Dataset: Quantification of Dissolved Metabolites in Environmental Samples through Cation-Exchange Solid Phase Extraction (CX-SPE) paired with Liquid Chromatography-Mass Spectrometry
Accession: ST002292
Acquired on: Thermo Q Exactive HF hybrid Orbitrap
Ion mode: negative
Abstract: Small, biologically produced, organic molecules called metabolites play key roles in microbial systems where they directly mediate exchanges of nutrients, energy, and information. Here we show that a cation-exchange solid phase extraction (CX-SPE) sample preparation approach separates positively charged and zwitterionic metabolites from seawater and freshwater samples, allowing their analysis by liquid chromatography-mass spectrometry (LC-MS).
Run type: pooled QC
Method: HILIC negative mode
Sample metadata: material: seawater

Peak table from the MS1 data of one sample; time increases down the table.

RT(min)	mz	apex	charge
20.68	165.066	4.1e4	-
20.68	111.038	3.9e4	-
20.73	146.965	6.5e4	-
20.75	121.059	6.1e4	-
20.76	174.954	7.4e4	-
20.76	168.077	7.4e4	-
20.76	96.044	6.3e4	-
20.76	350.871	5.9e4	-
20.76	211.280	4.8e4	-
20.78	61.036	6.6e4	-
20.78	93.028	4.4e4	-
20.78	61.010	4.2e4	-
20.81	174.042	4.5e4	-
20.81	103.029	4.1e4	-
20.81	187.074	4.0e4	-
20.83	203.057	1.1e5	-
20.83	230.069	7.0e4	-
20.83	66.017	6.7e4	-
20.83	149.071	5.2e4	-
20.83	149.083	5.1e4	-
20.83	209.068	4.7e4	-
20.83	227.520	4.6e4	-
20.83	96.032	4.5e4	-
20.83	129.045	4.5e4	-
20.83	107.061	4.0e4	-
20.90	174.031	4.2e4	-
20.91	400.869	1.6e5	-
20.91	112.051	5.8e4	-
20.91	83.032	5.0e4	-
20.91	186.067	4.9e4	-
20.91	214.110	4.0e4	-
20.91	108.027	3.8e4	-
20.93	158.035	1.2e5	-
20.93	172.051	9.1e4	-
20.93	169.052	9.0e4	-
20.93	215.094	7.3e4	-
20.93	155.036	7.1e4	-
20.93	416.843	4.9e4	-
20.93	163.070	4.2e4	-
20.93	273.111	4.0e4	-
20.94	61.002	1.6e5	-
20.94	244.906	8.1e4	-
20.94	376.860	6.0e4	-
20.94	131.061	4.9e4	-
20.94	187.098	4.5e4	-
20.94	141.020	4.3e4	-
20.96	254.920	3.8e4	-
21.01	114.935	9.0e4	-
21.03	143.071	4.4e4	-
21.08	82.048	4.1e4	-
21.09	61.017	6.4e4	-
21.09	328.926	5.0e4	-
21.09	298.914	4.3e4	-
21.11	61.027	6.4e4	-
21.11	231.089	5.1e4	-
21.11	188.083	4.6e4	-
21.11	286.891	4.3e4	-
21.11	148.113	4.1e4	-
21.13	188.939	3.2e5	-
21.13	166.957	1.9e5	-
21.13	214.081	1.7e5	-
21.13	156.943	8.7e4	-
21.13	262.908	7.7e4	-
21.13	440.862	7.2e4	-
21.14	144.056	3.0e5	-
21.14	190.073	2.7e5	-
21.14	133.040	2.7e5	-
21.14	84.019	2.3e5	-
21.14	127.050	1.9e5	-
21.14	179.057	1.8e5	-
21.14	117.020	1.7e5	-
21.14	160.062	1.6e5	-
21.14	165.078	1.5e5	-
21.14	137.046	1.4e5	-
21.14	176.046	1.4e5	-
21.14	164.082	1.3e5	-
21.14	104.024	1.3e5	-
21.14	135.067	1.2e5	-
21.14	61.002	1.2e5	-
21.14	142.040	1.2e5	-
21.14	200.094	1.1e5	-
21.14	162.078	1.1e5	-
21.14	207.089	1.1e5	-
21.14	188.094	8.9e4	-
21.14	119.035	8.4e4	-
21.14	242.105	8.4e4	-
21.14	141.066	8.1e4	-
21.14	226.074	7.9e4	-
21.14	211.074	7.4e4	-
21.14	125.071	7.0e4	-
21.14	170.047	6.5e4	-
21.14	160.070	6.3e4	-
21.14	253.085	6.2e4	-
21.14	218.105	6.0e4	-
21.14	282.112	5.9e4	-
21.14	176.065	5.8e4	-
21.14	119.048	5.4e4	-
21.14	269.116	5.2e4	-
21.14	223.074	5.2e4	-
21.14	217.085	5.1e4	-
21.14	201.089	5.1e4	-
21.14	202.062	3.9e4	-
21.16	166.062	2.8e5	-
21.16	94.004	2.2e5	-
21.16	96.056	2.1e5	-
21.16	94.029	2.0e5	-
21.16	188.058	1.7e5	-
21.16	110.043	1.7e5	-
21.16	98.035	1.7e5	-
21.16	135.030	1.4e5	-
21.16	147.031	1.4e5	-
21.16	159.031	1.2e5	-
21.16	143.036	1.0e5	-
21.16	199.062	9.9e4	-
21.16	115.029	9.5e4	-
21.16	199.074	6.7e4	-
21.16	84.044	6.5e4	-
21.16	84.990	5.5e4	-
21.16	212.131	5.3e4	-
21.16	69.016	5.1e4	-
21.16	227.105	4.6e4	-
21.16	165.066	4.2e4	-
21.18	115.076	1.3e5	-
21.18	158.055	6.1e4	-
21.18	229.073	4.9e4	-
21.18	129.045	3.8e4	-
21.19	165.041	9.8e4	-
21.19	108.032	5.0e4	-
21.19	61.010	4.6e4	-
21.21	141.000	9.9e4	-
21.23	182.047	7.3e4	-
21.23	164.057	5.5e4	-
21.23	506.833	5.3e4	-
21.23	187.074	4.6e4	-
21.23	192.089	4.4e4	-
21.23	207.052	4.3e4	-
21.24	92.013	5.4e4	-
21.24	88.039	4.0e4	-
21.24	174.031	3.8e4	-
21.26	96.976	3.3e5	-
21.26	152.046	2.6e5	-
21.26	140.046	2.3e5	-
21.26	193.073	2.0e5	-
21.26	92.050	1.6e5	-
21.26	158.047	1.3e5	-
21.26	112.039	1.2e5	-
21.26	84.027	1.0e5	-
21.26	115.014	1.0e5	-
21.26	230.105	9.9e4	-
21.26	436.835	7.6e4	-
21.26	239.106	7.0e4	-
21.26	178.073	5.2e4	-
21.26	118.951	5.0e4	-
21.26	112.014	4.9e4	-
21.26	257.116	4.9e4	-
21.26	394.852	4.7e4	-
21.26	152.082	4.5e4	-
21.26	204.078	4.4e4	-
21.26	227.069	4.3e4	-
21.26	258.922	4.0e4	-
21.28	173.046	3.1e5	-
21.28	139.051	2.0e5	-
21.28	184.063	1.7e5	-
21.28	205.073	1.7e5	-
21.28	191.094	1.3e5	-
21.28	161.083	1.2e5	-
21.28	196.063	1.2e5	-
21.28	225.090	1.1e5	-
21.28	177.041	1.0e5	-
21.28	190.062	1.0e5	-
21.28	147.019	9.4e4	-
21.28	217.073	9.3e4	-
21.28	241.085	9.1e4	-
21.28	158.072	8.8e4	-
21.28	220.084	7.9e4	-
21.28	164.065	6.9e4	-
21.28	93.028	6.0e4	-
21.28	234.100	5.9e4	-
21.28	197.083	5.0e4	-
21.28	259.096	4.8e4	-
21.28	328.880	4.5e4	-
21.28	209.068	4.3e4	-
21.28	120.032	4.3e4	-
21.28	223.084	4.3e4	-
21.28	215.010	4.2e4	-
21.28	170.996	4.1e4	-
21.28	99.008	3.8e4	-
21.29	102.055	7.2e4	-
21.29	108.045	6.2e4	-
21.29	212.875	4.3e4	-
21.31	144.975	1.6e5	-
21.31	103.029	4.0e4	-
21.33	101.060	1.6e5	-
21.33	61.017	7.7e4	-
21.33	212.018	5.6e4	-
21.33	78.958	5.4e4	-
21.33	61.010	4.7e4	-
21.34	90.970	3.3e5	-
21.34	330.872	9.7e4	-
21.34	227.058	6.5e4	-
